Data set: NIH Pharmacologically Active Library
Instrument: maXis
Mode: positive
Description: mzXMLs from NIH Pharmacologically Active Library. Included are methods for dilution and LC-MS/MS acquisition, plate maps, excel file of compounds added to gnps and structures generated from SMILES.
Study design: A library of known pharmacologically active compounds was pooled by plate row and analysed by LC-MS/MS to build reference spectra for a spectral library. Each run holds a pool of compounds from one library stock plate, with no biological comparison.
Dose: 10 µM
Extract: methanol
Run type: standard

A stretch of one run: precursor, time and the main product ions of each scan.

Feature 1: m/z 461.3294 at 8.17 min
149.0504;157 151.0244;127 191.0000;172 192.9778;132 193.0171;809 194.0141;270 195.0132;229 207.0318;459 208.0359;142 209.0119;530 210.0117;197 211.0274;502 212.0307;260 213.0234;198 223.0629;198 225.0431;999 226.0426;265 227.0261;317 229.0117;148 265.0163;123 299.0581;118 408.2891;225

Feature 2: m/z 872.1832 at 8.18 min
123.1200;138 150.0508;141 158.9635;153 163.1487;123 186.1158;141 226.9508;123 285.0630;167 359.0701;138 402.2602;162 416.0361;129 418.2596;147 433.0758;194 467.0995;176 467.1874;141 541.1166;999 541.1777;203 542.1359;147 601.3426;194 602.3680;132 615.0997;129 685.5715;135 836.5085;129

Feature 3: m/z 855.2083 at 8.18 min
207.0334;14 223.0629;25 225.0435;14 267.0001;30 281.0526;26 282.0525;24 283.0464;14 285.0067;17 286.0085;21 300.0603;23 301.0610;17 341.0171;13 343.0126;22 355.0705;106 356.0696;58 357.0687;57 359.0276;16 360.0305;15 361.0252;20 430.0868;13 431.0873;18 855.2068;999

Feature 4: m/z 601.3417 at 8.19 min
98.9849;12 155.1423;12 177.1362;11 179.0021;16 192.1511;12 194.9963;11 235.0478;17 282.8596;11 309.1243;20 408.8508;14 429.4415;12 437.1931;11 514.2930;14 541.8607;12 555.2623;11 563.1457;13 583.3143;14 598.3974;13 599.3237;38 599.3923;14 599.4452;13 601.3395;999

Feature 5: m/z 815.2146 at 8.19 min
147.0647;414 148.0645;138 149.0444;360 150.0455;135 207.0334;207 221.0859;540 225.0431;411 239.0956;467 266.9994;479 281.0500;797 282.0495;169 285.0093;303 286.0098;152 299.0609;999 300.0629;236 326.9657;279 341.0166;356 355.0689;948 356.0681;323 357.0672;202 359.0269;324 418.9961;133

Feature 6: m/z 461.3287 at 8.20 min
190.9997;296 192.0000;149 193.0170;713 193.1843;131 194.0180;197 194.9929;202 195.0182;159 207.0323;678 208.0348;238 209.0103;642 210.0223;134 211.0267;936 212.0281;255 213.0230;255 223.0674;273 225.0426;999 226.0404;157 227.0221;546 281.0501;139 285.0059;149 299.0620;129 394.3201;129

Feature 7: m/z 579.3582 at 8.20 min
113.1094;321 142.9852;271 153.1014;278 156.0709;296 163.1487;284 178.0990;364 265.1634;284 311.3047;308 315.1104;376 337.1024;524 338.0991;370 385.1457;308 393.1607;814 449.2193;999 450.2272;481 505.2874;518 506.2755;598 506.3083;549 506.3663;278 544.6533;327 576.3922;284 577.3912;296

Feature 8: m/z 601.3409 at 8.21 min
98.9803;166 107.0829;131 155.0507;117 165.1224;109 210.9821;109 212.9845;119 267.1767;102 311.2898;114 313.0621;109 338.2163;104 395.1744;107 427.0857;136 428.0570;131 440.8421;102 467.8934;107 470.4628;104 501.0598;109 544.3981;136 597.8796;124 598.8923;107 599.3309;360 601.3397;999

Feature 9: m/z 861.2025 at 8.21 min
857.2056;733 858.2056;999 859.2042;709 861.1935;109

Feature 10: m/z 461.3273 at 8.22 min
149.0491;140 151.0325;132 191.0033;284 193.0166;915 194.0184;219 195.0123;245 207.0326;903 208.0310;164 209.0123;200 211.0271;640 212.0300;262 225.0418;912 226.0405;265 227.0233;999 227.0507;193 228.9943;108 229.0213;113 259.1279;125 282.0535;111 283.0338;156 384.2012;128 459.2928;111

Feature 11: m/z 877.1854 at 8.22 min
136.9998;268 177.1124;93 195.1284;96 211.0237;166 234.2527;99 311.3073;91 359.0571;328 360.0622;114 361.0515;153 433.0740;192 434.0732;210 467.1014;346 468.1084;128 469.0995;156 471.1306;107 541.1191;856 542.1182;999 542.1779;141 543.1176;463 544.1165;112 616.1362;88 621.3978;88

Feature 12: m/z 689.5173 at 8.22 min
142.0634;89 155.9094;102 183.0549;94 223.0549;84 223.0757;94 226.0501;131 282.0509;89 283.2648;96 338.6960;84 341.0114;92 342.9978;87 343.0250;138 359.0243;99 359.0294;137 360.0252;152 361.0432;142 417.0355;126 531.8401;99 686.4404;210 686.9480;87 687.6840;96 689.5119;999

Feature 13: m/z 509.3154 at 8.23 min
98.0311;55 109.0609;58 139.0102;54 156.1754;62 174.1241;57 230.1131;65 249.1277;61 259.1118;54 276.9857;50 319.7887;64 332.1929;50 346.2982;53 365.2129;80 379.1696;58 400.2230;51 446.1483;55 465.3414;54 467.3467;55 506.3122;69 506.4515;57 507.3327;106 509.3132;999

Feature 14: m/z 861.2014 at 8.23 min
857.2023;753 858.2051;999 859.2053;788 861.2039;209

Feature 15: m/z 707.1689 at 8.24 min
151.0349;74 224.1084;128 225.0408;75 226.0383;109 275.1206;90 275.7714;99 279.1962;72 281.0501;87 299.0642;130 301.0605;87 344.0057;72 357.0622;74 379.3162;77 460.9790;75 608.4572;75 672.3784;75 683.9572;87 691.6031;111 693.5916;75 705.4838;109 705.5185;125 707.1671;999

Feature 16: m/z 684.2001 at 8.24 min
147.0635;501 149.0464;431 207.0325;352 221.0847;561 225.0457;627 227.0417;312 239.0936;667 240.0916;289 266.9992;591 281.0506;421 285.0119;359 299.0602;359 341.0186;727 342.0205;315 355.0695;455 357.0719;392 358.9527;246 359.0272;999 360.0125;319 361.0311;252 429.0910;498 431.0942;295

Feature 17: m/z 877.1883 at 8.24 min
285.0447;115 359.0507;232 421.2582;112 431.0847;79 433.0668;571 434.0645;184 435.0775;132 467.0996;235 469.0974;188 533.7144;108 541.1186;999 542.1196;725 542.1738;107 543.1204;348 543.1790;79 544.3748;93 615.1310;107 618.1293;108 786.5466;105 830.5901;86 873.1218;88 874.5646;135

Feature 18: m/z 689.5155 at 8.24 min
95.0917;149 135.0265;181 147.0702;170 148.0704;166 207.0343;166 208.0279;193 221.0869;280 283.0437;158 285.0084;274 285.0505;164 286.0149;155 286.9986;178 301.0595;184 342.0101;196 343.0143;202 361.0226;208 428.2999;253 431.0837;244 477.0181;178 686.4393;193 687.4481;208 689.5181;999

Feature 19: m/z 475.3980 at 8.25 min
119.9996;148 121.0154;999 122.1040;148 123.0101;206 123.9939;132 134.9941;151 137.0061;403 145.1160;142 153.0034;380 171.0154;142 172.0215;155 207.1575;145 209.0553;139 213.1006;139 251.0414;132 255.0527;142 268.0166;142 347.1898;293 373.2940;151 391.2947;158 402.2123;151 473.3538;480

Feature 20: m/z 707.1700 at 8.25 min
147.0719;100 154.8996;99 183.0630;87 201.7986;88 209.0237;85 223.0502;153 259.9423;85 263.8719;102 281.0473;88 288.9677;97 299.0628;199 331.1599;87 355.0716;106 357.0739;158 359.8734;106 361.0334;100 379.3138;121 595.3080;83 692.5993;99 705.1667;87 705.4977;140 707.1653;999

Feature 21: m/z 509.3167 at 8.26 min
151.9683;272 175.1367;343 198.1258;225 202.1380;278 205.1201;230 239.1120;219 240.1132;266 277.2508;343 289.0895;236 302.1679;236 318.8036;301 345.1659;248 372.1605;319 373.9095;225 375.2462;260 408.7973;254 418.2313;219 465.3224;248 467.3220;219 471.2617;296 506.3356;396 507.3301;999

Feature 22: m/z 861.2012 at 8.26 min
163.1168;41 205.1286;39 260.1670;30 309.1404;43 471.2336;46 856.1994;37 857.2026;620 858.2061;999 859.2033;678 861.1921;182

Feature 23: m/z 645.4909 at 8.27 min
123.0118;462 185.1234;271 255.1513;244 269.2530;271 284.2639;244 299.2894;255 315.1927;244 320.1839;244 326.0548;234 475.4664;266 488.3024;282 574.3809;250 580.6514;260 641.9531;250 642.4131;462 642.9212;414 643.4114;393 643.4325;414 643.4680;244 643.9228;266 643.9548;303 645.4893;999

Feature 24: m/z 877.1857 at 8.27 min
240.0886;150 293.1816;153 296.8771;162 341.0075;159 359.0548;262 360.0207;137 433.0754;340 434.0719;159 467.1037;443 468.0878;253 501.3316;165 540.0925;140 541.1239;999 541.9691;247 542.1191;515 543.1244;290 544.1073;172 554.3483;137 616.1379;159 618.1227;140 796.9745;187 807.8047;187

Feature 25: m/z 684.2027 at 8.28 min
147.0682;550 149.0455;880 207.0312;504 208.0384;284 221.0849;518 225.0461;568 239.0938;568 266.9978;422 281.0521;479 285.0096;502 299.0624;247 341.0183;999 343.0121;254 355.0714;713 356.0716;291 357.0727;358 359.0286;795 360.0289;561 361.0280;339 429.0830;358 430.0867;247 477.0074;259

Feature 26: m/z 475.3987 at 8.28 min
98.9160;211 104.9835;334 106.9821;229 119.0923;242 121.0127;999 122.9964;348 124.9977;233 137.0074;845 138.0105;379 139.0127;242 153.0058;506 155.0196;326 171.0094;400 223.1189;409 227.1490;264 247.2310;238 282.1606;220 345.1846;211 350.4330;251 409.2725;242 473.2993;334 473.3448;286

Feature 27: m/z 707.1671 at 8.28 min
117.1046;713 122.0975;657 144.0751;657 191.1428;785 220.8519;742 267.0467;628 327.0764;727 373.1443;671 395.3685;657 476.2786;671 521.2906;699 551.5079;657 682.4646;613 689.5855;628 691.5784;799 692.6049;685 693.5797;685 703.5211;885 705.1216;928 705.1947;928 705.4911;928 707.1710;999

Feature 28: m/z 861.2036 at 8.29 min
147.0804;103 163.1112;249 177.1364;101 206.1248;94 248.9834;91 306.9369;89 309.0956;98 309.1352;123 415.1754;171 416.1803;128 471.2376;308 472.2372;187 527.2986;185 528.2847;128 619.3049;132 639.4227;91 675.3289;119 857.2057;922 858.0602;89 858.2039;999 859.1986;846 861.2091;411

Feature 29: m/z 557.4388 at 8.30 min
125.0600;63 191.8948;78 214.2063;79 265.1798;74 324.6836;70 338.2312;87 395.2459;68 418.2926;74 488.1048;66 497.2805;66 502.9241;87 508.5144;66 551.2603;72 553.4868;79 554.2737;72 554.3723;76 554.5437;66 554.8552;79 554.9159;87 555.4218;98 555.8606;96 557.4371;999

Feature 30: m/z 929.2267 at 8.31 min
113.0798;130 141.0618;113 226.0644;140 241.8931;127 247.1308;132 259.1710;208 285.0146;175 299.0649;130 337.1997;146 356.0659;346 357.0451;127 357.0730;305 359.0284;151 415.0344;127 450.1049;132 514.7585;140 644.3998;130 762.6240;140 925.5319;124 926.5615;132 927.2532;175 929.2244;999

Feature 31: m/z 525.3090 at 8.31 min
107.9643;221 129.9888;198 133.0518;193 195.1257;212 209.1879;193 226.9510;175 231.0774;180 252.8771;203 254.2430;189 257.1806;184 268.9038;203 356.1567;175 384.2756;180 385.1583;189 439.2851;180 485.2972;267 497.3781;180 508.3798;235 509.5472;193 522.6035;364 523.3055;230 525.3120;999

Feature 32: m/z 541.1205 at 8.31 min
135.0012;113 147.1202;109 149.0400;100 201.1659;115 209.1418;89 224.0758;89 233.0603;100 243.1143;89 282.0491;98 282.2830;109 329.2289;91 367.2776;115 373.2904;102 389.2661;98 445.3335;93 481.2650;109 538.3484;95 538.6692;146 539.1728;93 539.4039;93 539.4455;120 541.1218;999

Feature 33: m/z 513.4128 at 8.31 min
107.9684;87 139.0784;68 161.9360;75 181.1026;80 183.0927;73 184.8973;79 195.1091;75 226.9720;84 228.8981;80 259.2050;75 273.8086;80 280.8650;80 283.7945;73 401.3270;73 411.3246;70 449.4085;72 459.3145;97 485.3692;72 510.4102;79 510.5091;72 511.8456;70 513.4115;999

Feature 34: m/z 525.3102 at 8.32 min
122.0952;207 133.0862;238 147.1201;259 167.0152;269 211.1990;269 260.1863;295 283.2651;217 321.0321;212 344.2310;269 366.2863;238 370.1973;259 411.2920;212 422.2215;228 432.4496;259 441.2184;212 481.2822;352 485.3004;321 503.2229;228 522.4816;233 522.5936;575 522.8137;264 525.3127;999

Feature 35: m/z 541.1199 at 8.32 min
105.0659;125 129.0193;103 142.9401;108 147.0630;118 149.0491;160 151.0492;138 157.9539;106 164.9741;108 186.0833;111 248.9864;108 249.1498;103 282.0435;116 288.1496;130 299.0564;185 300.0681;219 333.2167;106 401.0039;125 409.3166;111 492.9004;116 502.3304;140 517.3444;106 541.1223;999

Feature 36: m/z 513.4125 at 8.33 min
107.0850;183 135.0057;145 168.9861;142 228.1729;159 243.8439;142 250.1372;142 273.2291;152 278.1463;135 319.2089;159 371.2588;135 392.7449;131 398.1077;152 422.2092;135 447.2169;142 455.2581;131 495.3059;142 510.4008;145 510.4593;166 511.2375;142 511.3219;194 511.3996;190 513.4102;999

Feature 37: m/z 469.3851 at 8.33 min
109.0984;82 121.0988;89 126.0904;70 172.0764;91 177.1681;94 214.1537;91 240.1780;87 248.1110;70 249.1340;70 267.0986;91 284.0861;77 305.1958;79 347.2323;74 366.2597;74 408.2784;86 436.6691;86 454.4220;70 467.2054;75 467.2909;80 467.3210;79 467.4435;70 469.3881;999

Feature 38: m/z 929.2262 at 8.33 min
147.9687;138 149.0407;140 151.0472;118 167.0573;118 207.0372;128 211.0081;118 249.9232;116 267.0034;244 285.0060;123 286.0015;116 299.0794;133 355.0694;172 357.0682;187 360.0660;118 364.7909;140 431.0881;145 445.1401;118 453.3238;148 507.3882;118 713.4431;153 777.4636;143 929.2254;999

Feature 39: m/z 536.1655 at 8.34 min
147.0676;929 149.0449;415 187.1736;261 220.2695;247 221.0819;275 225.0463;299 228.0647;247 248.9896;355 281.0500;999 282.0463;313 283.0505;471 295.8082;271 299.0600;906 301.0639;397 344.9793;373 355.0681;383 363.7918;275 448.2782;285 533.3137;261 533.3652;280 533.3973;303 534.3261;336

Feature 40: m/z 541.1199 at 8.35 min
109.0984;106 122.0666;110 129.9886;103 131.0892;113 147.0614;119 167.0666;200 209.0380;113 216.1417;108 223.0919;122 229.1871;106 252.2506;119 281.0510;175 301.0602;108 362.3998;113 367.1438;110 423.8875;106 428.3122;103 451.8755;115 461.4193;103 532.9514;115 538.3546;142 541.1177;999

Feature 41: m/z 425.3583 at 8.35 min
118.9641;183 123.0802;137 124.1424;140 133.0425;156 134.0493;133 135.0010;140 149.0471;380 153.0251;146 167.0536;230 185.0070;156 242.1158;156 257.2219;133 282.1370;146 309.1513;150 309.1933;133 383.2459;137 385.1731;170 385.3059;137 420.0444;143 423.2894;133 423.3795;133 425.3612;999

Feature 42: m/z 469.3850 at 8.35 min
106.0679;197 107.0706;128 121.0900;177 149.1330;156 156.1331;152 161.1466;201 212.1313;140 217.0908;148 243.2103;173 259.1471;144 267.1961;177 268.9885;205 277.8111;180 278.1396;132 288.2610;144 300.1748;156 347.1061;148 382.2141;152 439.2805;193 457.2519;160 467.3013;132 469.3811;999

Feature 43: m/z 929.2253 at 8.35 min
117.0937;100 149.0407;113 270.3219;109 285.0149;106 287.0087;106 287.1807;124 329.8066;102 341.0295;102 355.0684;102 356.0717;133 357.0680;219 358.0615;100 359.0319;140 371.0924;129 408.1656;102 492.0743;106 635.3772;102 722.3752;115 739.7892;113 740.6773;104 772.4381;104 929.2252;999

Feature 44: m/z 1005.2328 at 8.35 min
149.0577;113 211.0948;105 263.1514;89 265.9645;91 272.9132;91 283.0437;103 285.0005;93 303.0541;87 341.0332;124 344.2974;142 355.0656;111 357.0659;214 360.0331;122 399.2083;119 431.1045;95 607.3929;91 624.3681;87 920.0594;91 984.5840;93 1001.2598;91 1003.2484;336 1005.2269;999

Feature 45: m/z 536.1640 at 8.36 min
126.9276;212 147.0669;409 149.0458;467 150.0438;216 167.0562;312 183.9230;208 191.0012;220 265.0223;332 281.0489;524 282.0507;340 283.0365;278 284.0463;309 299.0547;999 300.0645;316 301.0637;259 326.9630;363 341.0157;374 346.9686;274 415.0317;224 464.2582;247 533.3669;228 534.4503;247

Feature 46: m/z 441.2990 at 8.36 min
109.1046;291 135.0034;464 141.1231;291 158.0789;291 171.0018;370 173.1359;338 175.0761;448 182.8826;322 202.0813;338 212.1023;330 273.1632;378 274.1641;315 296.1950;307 324.1026;346 326.2272;283 331.1707;283 335.2871;291 345.2583;346 352.6643;378 438.3269;338 439.1012;322 439.3534;999

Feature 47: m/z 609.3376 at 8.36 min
116.8440;91 132.9897;91 150.0459;91 184.8944;125 205.0032;98 218.1860;100 221.1151;107 239.1027;100 240.1008;98 266.9980;98 281.0749;93 283.2660;276 299.0565;109 340.2104;100 453.3702;91 498.4346;100 506.3664;109 606.3881;100 606.5047;98 607.0734;93 607.5001;111 609.3378;999

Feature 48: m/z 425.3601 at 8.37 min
102.9610;245 109.1046;178 124.9687;197 133.0479;391 149.0448;340 152.0272;217 167.0139;197 169.0637;174 172.1155;237 187.0728;205 190.0408;178 202.1096;205 210.1387;201 245.2164;186 274.2498;241 309.1724;170 311.2897;170 380.2672;201 398.2744;170 423.1954;288 423.3248;399 425.3588;999

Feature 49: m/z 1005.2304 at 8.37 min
149.0577;97 205.1143;88 223.0623;88 224.0648;94 225.0511;125 269.0016;112 307.1215;94 341.0332;92 344.2937;94 355.0653;189 360.0093;114 372.1202;99 398.1433;90 429.0770;143 432.0771;99 514.7852;94 772.0510;92 803.7142;108 897.9057;94 930.3329;94 1003.2437;367 1005.2230;999

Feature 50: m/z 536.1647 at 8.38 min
140.9860;226 147.0636;350 149.0453;338 207.0327;330 213.0222;205 225.0492;210 239.0970;201 254.0524;205 281.0526;999 282.0460;258 282.2784;379 283.2715;262 285.3084;230 294.7821;205 299.0632;628 300.0691;290 341.0199;218 344.9738;338 363.8107;205 402.3042;226 415.0372;210 533.3334;266

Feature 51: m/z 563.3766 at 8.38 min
104.9354;80 116.0493;91 122.0974;86 132.9829;93 135.1213;108 158.9685;86 171.0909;95 197.1241;117 225.2032;80 226.8879;95 363.1770;93 405.2316;86 418.2475;97 521.3128;84 522.0175;102 522.3086;93 530.4457;82 560.3917;93 561.1309;97 561.3907;575 561.4987;84 563.3779;999

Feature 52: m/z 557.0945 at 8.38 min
158.9660;583 223.0816;535 226.2498;607 242.1499;464 243.1730;678 260.1060;702 270.2794;595 286.0182;476 286.2236;488 307.2262;452 311.2893;511 344.3159;535 355.1618;559 357.1465;523 370.2355;500 421.2446;488 439.3431;476 457.2920;488 513.3322;583 554.3610;464 555.3596;547 555.4922;999

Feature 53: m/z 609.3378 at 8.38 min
103.0559;115 123.1222;112 135.0126;112 135.1121;112 188.1415;145 190.1561;130 255.2307;115 280.9015;133 283.2614;135 284.9992;115 338.0260;112 339.1576;117 357.0735;115 441.2893;158 509.2543;120 567.2956;120 576.0276;189 605.8972;115 606.3707;181 607.3884;201 607.5170;122 609.3379;999

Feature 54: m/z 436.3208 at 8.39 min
324.2001;16 331.3229;9 337.1988;20 350.2144;20 351.2182;45 352.2190;13 362.2450;9 364.2262;42 365.2298;24 366.2320;14 378.2431;14 379.2466;18 380.2572;154 381.2611;42 382.2635;26 406.2704;63 407.2799;21 420.2899;91 421.2950;82 422.2918;9 431.3162;10 436.3210;999

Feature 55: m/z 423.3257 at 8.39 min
133.0525;49 149.0461;53 153.0301;47 167.0589;36 175.0998;36 277.1481;40 277.1812;47 293.1816;36 321.1341;55 323.1968;37 351.2366;40 365.2326;40 367.2804;75 378.2633;38 391.2621;91 392.2624;67 393.2768;42 407.2938;281 407.4302;38 408.2932;59 420.1873;40 423.3253;999

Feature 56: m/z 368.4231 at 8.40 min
98.0942;194 122.0007;147 140.1436;150 142.9758;147 149.0470;144 165.9725;160 166.9869;154 168.9835;170 185.1174;521 190.1671;177 198.1258;250 203.1239;147 206.1333;160 212.1484;150 223.9744;170 237.1310;144 253.0763;160 268.1144;147 283.1777;157 311.2792;157 366.2558;147 368.4228;999

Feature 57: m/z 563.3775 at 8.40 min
111.0822;150 148.1213;174 170.0330;150 172.0137;174 175.1420;157 259.1183;174 271.1046;147 274.0752;164 284.8246;205 317.3164;157 331.2251;167 342.8477;167 368.7511;222 393.3447;150 423.2773;174 457.4099;157 521.3104;191 528.3073;153 560.3836;150 561.3887;338 561.8714;177 563.3774;999

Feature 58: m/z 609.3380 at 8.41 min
147.1213;169 232.1950;139 252.9750;131 268.0069;142 280.2614;128 283.2548;234 284.2740;125 285.0132;212 310.2967;144 312.2949;125 344.9404;128 383.1393;207 439.2035;131 487.3309;133 495.2575;182 511.5931;144 522.4315;122 551.3326;185 562.8720;128 563.3962;139 607.4521;152 609.3410;999

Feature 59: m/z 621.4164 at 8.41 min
147.1080;135 190.1204;132 223.1292;127 244.0276;117 255.2276;117 307.1844;125 320.8716;153 340.2435;135 340.3578;327 359.1941;125 385.1771;127 389.2541;125 481.2925;153 579.3719;119 581.3693;200 617.8654;127 618.4441;197 618.8850;132 619.4188;169 619.4868;127 619.8905;132 621.4148;999

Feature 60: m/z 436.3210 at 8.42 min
323.1848;11 324.1949;25 325.2094;10 337.1986;10 351.2188;43 352.2228;20 353.2132;10 364.2274;47 365.2357;38 378.2432;13 379.2478;16 380.2588;194 381.2622;70 382.2657;11 383.2132;15 404.2649;10 406.2733;61 407.2788;15 420.2901;117 421.2943;73 422.2966;11 436.3208;999

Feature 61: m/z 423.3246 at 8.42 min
106.1151;50 133.0488;82 134.1076;53 146.9823;66 161.0986;53 195.0811;51 287.2684;64 288.2204;51 321.1501;65 337.1995;54 338.2223;55 365.2502;60 366.2461;109 368.1895;57 381.4363;54 390.7791;57 391.2590;127 393.2794;129 394.2755;80 407.2962;299 408.2991;77 423.3246;999

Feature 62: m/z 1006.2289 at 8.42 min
156.0610;92 223.0635;110 224.0674;102 252.9465;88 268.9852;86 283.0404;106 287.0019;86 303.0161;125 341.2133;100 343.7695;96 344.2962;198 354.9592;106 362.0324;86 372.1297;112 373.0979;88 618.8601;86 865.8487;100 896.5941;96 1003.2289;321 1003.2728;216 1004.2440;251 1006.2247;999

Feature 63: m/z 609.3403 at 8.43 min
114.9712;272 218.9128;216 221.0766;345 226.9448;212 239.0903;226 258.1132;221 272.0098;253 283.2563;309 400.9759;207 409.8481;258 451.1228;272 493.7755;235 510.2703;216 595.5070;216 606.3962;516 606.4508;249 606.8807;304 607.3382;230 607.3547;354 607.3728;249 607.5128;212 609.3319;999
